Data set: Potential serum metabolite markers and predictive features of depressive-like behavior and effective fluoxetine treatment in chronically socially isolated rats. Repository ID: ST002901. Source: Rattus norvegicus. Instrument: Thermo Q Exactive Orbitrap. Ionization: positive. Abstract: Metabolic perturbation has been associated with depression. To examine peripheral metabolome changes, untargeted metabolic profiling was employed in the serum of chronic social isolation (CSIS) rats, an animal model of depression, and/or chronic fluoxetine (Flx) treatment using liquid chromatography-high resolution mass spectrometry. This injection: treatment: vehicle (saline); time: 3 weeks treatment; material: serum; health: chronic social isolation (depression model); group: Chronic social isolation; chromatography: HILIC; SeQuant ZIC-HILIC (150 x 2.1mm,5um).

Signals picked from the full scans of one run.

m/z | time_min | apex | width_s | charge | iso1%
84.0572 | 0.17 | 4.2e5 | 38 | - | -
82.0480 | 0.17 | 2.1e5 | 21 | - | -
67.0417 | 0.17 | 1.3e5 | 42 | - | -
60.0446 | 0.22 | 4.0e5 | 21 | 1 | 5
83.0561 | 0.22 | 1.2e5 | 18 | - | -
83.0544 | 0.40 | 4.8e4 | 28 | - | -
98.0598 | 0.46 | 2.7e5 | 29 | - | -
81.0472 | 0.46 | 3.5e4 | 28 | - | -
83.0712 | 0.52 | 2.1e4 | 21 | - | -
342.3356 | 0.58 | 2.6e5 | 25 | 1 | 22
61.0398 | 0.58 | 2.3e5 | 14 | - | -
370.3668 | 0.58 | 1.4e5 | 25 | - | -
390.3355 | 0.58 | 7.0e4 | 21 | - | -
368.3513 | 0.58 | 5.7e4 | 25 | - | -
144.1016 | 0.58 | 4.9e4 | 18 | - | -
60.0809 | 0.58 | 1.8e4 | 46 | - | -
447.3824 | 0.87 | 1.5e6 | 10 | - | -
896.7663 | 0.87 | 2.0e5 | 24 | - | -
898.7830 | 0.87 | 1.7e5 | 24 | - | -
317.2102 | 0.93 | 1.4e6 | 10 | - | -
244.1901 | 0.93 | 1.2e6 | 17 | - | -
335.2205 | 0.93 | 1.2e6 | 10 | - | -
706.6106 | 0.93 | 1.1e6 | 10 | 1 | 51
119.0853 | 0.93 | 1.1e6 | 10 | - | -
445.3664 | 0.93 | 1.0e6 | 10 | 1 | 33
315.1945 | 0.93 | 9.4e5 | 10 | - | -
299.1996 | 0.93 | 7.6e5 | 10 | - | -
279.2311 | 0.93 | 7.5e5 | 13 | - | -
131.0853 | 0.93 | 7.3e5 | 10 | - | -
115.0540 | 0.93 | 5.9e5 | 10 | - | -
165.0907 | 0.93 | 5.3e5 | 17 | - | -
128.0618 | 0.93 | 5.3e5 | 10 | - | -
105.0697 | 0.93 | 4.8e5 | 10 | - | -
175.1478 | 0.93 | 4.8e5 | 21 | - | -
135.1165 | 0.93 | 4.8e5 | 10 | - | -
133.1009 | 0.93 | 4.7e5 | 10 | - | -
121.1009 | 0.93 | 4.5e5 | 10 | - | -
145.1009 | 0.93 | 3.9e5 | 10 | - | -
872.7647 | 0.93 | 3.6e5 | 20 | 1 | 62
233.1530 | 0.93 | 3.4e5 | 10 | - | -
109.1010 | 0.93 | 2.8e5 | 17 | - | -
207.0566 | 0.93 | 2.4e5 | 14 | - | -
159.1165 | 0.93 | 2.4e5 | 10 | - | -
132.0805 | 0.93 | 2.3e5 | 10 | - | -
152.0703 | 0.93 | 1.8e5 | 17 | - | -
416.2654 | 0.93 | 1.2e5 | 14 | - | -
183.1011 | 0.98 | 1.6e6 | 13 | - | -
171.1486 | 0.98 | 7.5e5 | 17 | - | -
333.2050 | 0.98 | 6.4e5 | 10 | - | -
386.2525 | 0.98 | 6.0e5 | 24 | - | -
351.2155 | 0.98 | 6.0e5 | 20 | - | -
123.0801 | 0.98 | 3.6e5 | 13 | - | -
614.4812 | 0.98 | 3.1e5 | 17 | - | -
219.1373 | 0.98 | 3.1e5 | 10 | - | -
139.1114 | 0.98 | 3.0e5 | 20 | - | -
169.0854 | 0.98 | 2.8e5 | 17 | - | -
251.1844 | 0.98 | 2.5e5 | 17 | - | -
135.0801 | 0.98 | 2.0e5 | 14 | - | -
194.1172 | 0.98 | 1.8e5 | 20 | - | -
137.0958 | 0.98 | 1.8e5 | 20 | - | -
239.1018 | 0.98 | 1.8e5 | 13 | - | -
151.0750 | 0.98 | 1.6e5 | 17 | - | -
237.1477 | 0.98 | 1.6e5 | 27 | - | -
167.1062 | 0.98 | 1.4e5 | 17 | - | -
139.0750 | 0.98 | 1.4e5 | 14 | - | -
83.0537 | 0.98 | 1.2e5 | 20 | - | -
223.1322 | 0.98 | 1.0e5 | 21 | - | -
171.1374 | 0.98 | 9.5e4 | 24 | - | -
60.0445 | 1.04 | 1.6e6 | 14 | - | -
300.2012 | 1.04 | 1.1e6 | 14 | - | -
84.0572 | 1.04 | 9.7e5 | 24 | - | -
251.0840 | 1.04 | 8.9e5 | 10 | - | -
114.0911 | 1.04 | 8.8e5 | 24 | - | -
344.2272 | 1.04 | 7.6e5 | 14 | - | -
61.0398 | 1.04 | 5.8e5 | 14 | - | -
874.7806 | 1.04 | 5.0e5 | 17 | 1 | 66
226.1431 | 1.04 | 4.7e5 | 10 | - | -
130.0648 | 1.04 | 4.5e5 | 20 | - | -
627.5326 | 1.04 | 3.0e5 | 17 | - | -
170.1171 | 1.04 | 2.5e5 | 14 | - | -
67.0417 | 1.04 | 2.3e5 | 27 | - | -
101.0707 | 1.04 | 1.9e5 | 20 | - | -
166.0858 | 1.04 | 1.4e5 | 20 | - | -
128.1067 | 1.04 | 1.4e5 | 20 | - | -
102.0659 | 1.04 | 1.2e5 | 27 | - | -
848.7641 | 1.04 | 1.2e5 | 17 | - | -
85.0669 | 1.04 | 1.1e5 | 24 | - | -
225.1479 | 1.04 | 8.1e4 | 24 | - | -
74.0599 | 1.10 | 1.4e6 | 20 | - | -
104.1067 | 1.10 | 7.7e5 | 14 | - | -
206.1170 | 1.10 | 2.7e5 | 14 | - | -
144.0805 | 1.10 | 1.1e5 | 24 | - | -
142.0773 | 1.16 | 1.1e6 | 17 | - | -
141.0694 | 1.16 | 8.1e5 | 17 | 1 | 13
204.0568 | 1.16 | 8.0e5 | 14 | - | -
208.1326 | 1.16 | 7.8e5 | 10 | 1 | 13
163.0304 | 1.16 | 7.7e5 | 14 | - | -
179.0252 | 1.16 | 6.5e5 | 14 | - | -
170.0720 | 1.16 | 6.0e5 | 14 | - | -
169.0642 | 1.16 | 3.3e5 | 14 | - | -
